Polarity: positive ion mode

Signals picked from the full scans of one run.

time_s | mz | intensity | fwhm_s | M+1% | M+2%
101 | 764.606 | 2.7e7 | 9 | 20 | -
101 | 780.550 | 1.2e7 | 9 | - | -
101 | 785.651 | 2.2e6 | 9 | - | -
101 | 770.564 | 1.3e6 | 9 | - | -
101 | 781.623 | 1.2e6 | 9 | - | -
101 | 796.612 | 9.2e5 | 9 | - | -
101 | 791.580 | 7.3e5 | 9 | - | -
101 | 754.448 | 7.1e5 | 9 | - | -
101 | 776.651 | 4.6e5 | 9 | - | -
101 | 786.599 | 1.5e8 | 9 | - | -
101 | 753.588 | 2.5e6 | 9 | - | -
101 | 797.667 | 2.1e6 | 9 | - | -
101 | 798.536 | 1.0e6 | 9 | - | -
101 | 767.694 | 7.7e5 | 9 | - | -
103 | 825.769 | 3.9e6 | 9 | - | -
103 | 831.733 | 2.0e6 | 9 | - | -
103 | 822.628 | 1.3e6 | 9 | - | -
103 | 835.717 | 5.7e5 | 6 | - | -
103 | 806.639 | 4.4e5 | 9 | - | -
104 | 834.753 | 2.2e6 | 9 | - | -
104 | 818.595 | 6.6e5 | 9 | - | -
104 | 831.608 | 3.8e5 | 9 | - | -
105 | 833.658 | 3.1e5 | 5 | - | -
106 | 839.612 | 1.6e6 | 9 | - | -
106 | 803.558 | 6.3e5 | 9 | - | -
106 | 805.632 | 4.6e5 | 9 | - | -
106 | 838.692 | 1.2e6 | 9 | - | -
106 | 836.587 | 1.2e6 | 9 | - | -
106 | 838.780 | 8.0e5 | 9 | - | -
106 | 815.518 | 7.9e5 | 9 | 50 | -
106 | 810.473 | 7.9e5 | 9 | 51 | -
106 | 805.554 | 7.2e5 | 9 | - | -
106 | 809.701 | 3.4e5 | 9 | - | -
107 | 820.653 | 8.8e5 | 9 | - | -
108 | 801.558 | 5.2e6 | 9 | - | -
108 | 814.631 | 3.7e6 | 9 | - | -
108 | 812.272 | 2.0e6 | 9 | - | -
108 | 845.658 | 1.7e6 | 9 | - | -
108 | 845.698 | 1.6e6 | 9 | - | -
108 | 822.537 | 1.1e6 | 9 | - | -
